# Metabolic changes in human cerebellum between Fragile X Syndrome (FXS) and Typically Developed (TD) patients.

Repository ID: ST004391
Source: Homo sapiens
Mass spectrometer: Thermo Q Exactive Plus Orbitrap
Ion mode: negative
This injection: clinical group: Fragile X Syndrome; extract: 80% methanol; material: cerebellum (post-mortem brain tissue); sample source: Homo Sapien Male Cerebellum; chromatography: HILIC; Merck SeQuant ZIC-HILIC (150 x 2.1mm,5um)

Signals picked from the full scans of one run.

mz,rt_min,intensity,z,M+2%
146.035,14.92,7.8e4,-,-
144.056,14.92,7.7e4,-,-
164.046,14.92,7.1e4,-,-
201.077,14.92,7.1e4,-,-
216.089,14.92,6.9e4,-,-
174.066,14.92,6.4e4,-,-
184.062,14.92,6.3e4,-,-
190.073,14.92,6.2e4,-,-
204.088,14.92,6.1e4,-,-
191.057,14.92,6.1e4,-,-
200.094,14.92,6.0e4,-,-
135.055,14.92,6.0e4,-,-
178.061,14.92,6.0e4,-,-
228.089,14.92,5.9e4,-,-
116.024,14.92,5.8e4,-,-
214.073,14.92,5.7e4,-,-
205.073,14.92,5.5e4,-,-
213.089,14.92,5.3e4,-,-
151.050,14.92,5.2e4,-,-
225.089,14.92,4.8e4,-,-
162.078,14.92,4.8e4,-,-
191.093,14.92,4.8e4,-,-
165.077,14.92,4.6e4,-,-
161.082,14.92,4.6e4,-,-
212.094,14.92,4.5e4,-,-
203.093,14.92,4.5e4,-,-
232.084,14.92,4.3e4,-,-
243.100,14.92,4.3e4,-,-
140.046,14.92,4.2e4,-,-
159.030,14.92,4.2e4,-,-
255.100,14.92,4.1e4,-,-
230.104,14.92,4.1e4,-,-
200.057,14.92,4.0e4,-,-
174.078,14.92,4.0e4,-,-
229.084,14.92,3.5e4,-,-
242.105,14.92,3.3e4,-,-
151.062,14.92,3.1e4,-,-
164.082,14.92,3.1e4,-,-
96.055,14.92,3.1e4,-,-
226.073,14.92,3.0e4,-,-
